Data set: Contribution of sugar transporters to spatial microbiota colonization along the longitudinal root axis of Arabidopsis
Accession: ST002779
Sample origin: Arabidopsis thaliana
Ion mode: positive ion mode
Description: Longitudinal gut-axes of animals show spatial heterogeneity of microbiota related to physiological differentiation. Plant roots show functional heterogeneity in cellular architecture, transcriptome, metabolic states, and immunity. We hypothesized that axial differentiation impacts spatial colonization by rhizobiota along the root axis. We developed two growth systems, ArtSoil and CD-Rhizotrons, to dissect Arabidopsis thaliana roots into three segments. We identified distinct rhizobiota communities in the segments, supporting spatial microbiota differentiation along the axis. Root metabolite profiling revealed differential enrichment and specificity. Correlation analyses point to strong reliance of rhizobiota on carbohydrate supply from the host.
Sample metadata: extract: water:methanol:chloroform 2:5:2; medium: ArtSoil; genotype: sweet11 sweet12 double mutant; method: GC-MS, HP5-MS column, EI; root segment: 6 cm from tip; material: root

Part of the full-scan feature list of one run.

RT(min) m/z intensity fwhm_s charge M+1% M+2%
7.67 119.0 1.2e4 2 1 16 9
7.68 126.0 1.3e4 2 - - -
7.68 139.0 1.0e4 2 - - -
7.69 211.0 1.5e4 1 1 17 12
7.86 131.0 1.0e4 2 - - -
7.92 228.0 2.3e5 1 1 13 5
7.92 73.1 1.5e5 2 1 10 -
7.92 184.0 1.0e5 1 1 11 4
7.92 134.0 7.1e4 1 1 11 22
7.92 110.0 5.6e4 1 1 5 -
7.92 77.0 4.3e4 2 - - -
7.92 72.1 9.6e3 2 - - -
7.92 285.1 1.0e4 1 1 22 5
7.96 281.0 3.8e4 1 1 28 18
7.96 117.0 9.7e3 2 - - -
7.96 369.1 1.3e4 1 1 39 25
7.99 144.1 1.5e5 2 1 13 5
7.99 218.1 3.4e4 2 1 25 10
8.03 169.0 1.0e4 1 - - -
8.16 281.0 1.3e5 1 1 28 17
8.16 73.1 5.9e4 2 - - -
8.16 265.0 1.3e4 1 1 29 22
8.16 147.0 2.0e5 2 1 16 8
8.16 369.1 4.2e4 1 1 40 25
8.16 207.0 1.8e4 2 - - -
8.17 171.1 4.6e4 2 1 19 17
8.17 189.1 4.4e4 1 1 21 17
8.17 99.0 1.1e4 2 - - -
8.27 73.1 7.0e4 2 1 9 -
8.27 117.1 3.8e4 1 1 14 10
8.27 116.1 1.8e4 1 - - -
8.28 131.1 5.3e4 1 1 13 10
8.32 179.0 4.7e4 2 1 16 5
8.32 135.0 2.3e4 2 1 16 6
8.32 105.0 2.3e4 2 - - -
8.42 175.1 3.6e4 2 1 15 2
8.45 132.1 1.0e4 2 - - -
8.46 201.1 2.5e4 1 1 17 6
8.46 117.0 1.7e4 2 1 14 -
8.50 131.1 2.1e4 2 - - -
8.52 84.1 1.8e4 2 - - -
8.57 174.1 1.1e5 1 1 18 8
8.57 100.0 1.3e4 1 - - -
8.57 86.0 1.2e4 1 - - -
8.62 158.1 6.4e4 1 1 14 5
8.64 71.1 1.2e4 2 - - -
8.65 85.1 1.1e4 2 - - -
8.65 218.1 2.5e4 1 1 25 13
8.65 87.0 1.2e4 2 - - -
8.65 204.1 9.7e3 1 - - -
8.65 205.1 1.3e5 2 1 23 -
8.65 117.0 5.2e4 2 1 15 -
8.65 103.0 4.5e4 2 - - -
8.66 299.1 7.4e6 1 1 29 16
8.66 314.1 1.6e6 1 1 26 14
8.66 73.1 1.1e6 2 1 9 8
8.66 283.0 4.7e5 1 1 23 15
8.66 207.0 3.9e5 1 1 22 17
8.66 147.0 3.2e5 2 1 16 11
8.66 133.0 2.9e5 2 1 17 -
8.66 193.0 2.7e5 1 1 18 21
8.66 191.0 2.2e5 2 1 20 -
8.66 225.0 1.9e5 1 1 17 -
8.66 211.0 1.8e5 1 1 15 9
8.66 135.0 1.0e5 2 1 12 29
8.66 131.0 8.1e4 2 - - -
8.66 189.0 6.3e4 1 - - -
8.66 151.0 5.9e4 2 1 11 13
8.66 269.0 5.9e4 1 1 22 13
8.66 227.0 5.8e4 1 1 15 8
8.66 221.1 5.2e4 1 1 24 18
8.66 115.0 4.2e4 2 - - -
8.66 119.0 4.0e4 2 - - -
8.66 180.9 3.7e4 2 1 14 24
8.66 177.0 3.2e4 2 - - -
8.66 77.0 3.1e4 2 - - -
8.66 179.0 3.1e4 1 1 21 -
8.66 121.0 2.7e4 2 1 11 28
8.66 164.9 2.7e4 2 1 19 -
8.66 253.0 2.5e4 1 1 25 -
8.66 267.0 2.4e4 1 1 28 -
8.66 255.0 2.1e4 1 1 22 13
8.66 105.0 1.9e4 2 - - -
8.66 132.1 1.6e4 2 - - -
8.66 190.0 1.6e4 1 - - -
8.66 163.0 1.5e4 2 - - -
8.66 166.9 1.4e4 1 1 11 13
8.66 61.0 1.1e4 2 1 9 17
8.66 197.0 1.0e4 2 1 17 18
8.66 107.0 1.0e4 2 1 13 22
8.66 178.0 1.0e4 1 - - -
8.73 173.0 1.5e4 1 1 15 -
8.73 131.0 1.4e4 2 - - -
8.75 181.0 1.1e4 2 1 12 -
8.79 183.0 1.0e4 1 - - -
8.87 158.1 4.1e4 1 1 14 5
8.87 218.1 9.8e3 1 - - -
8.91 142.1 1.2e4 2 - - -
9.02 174.1 3.8e4 2 1 20 10
9.03 149.0 1.1e4 2 1 11 -
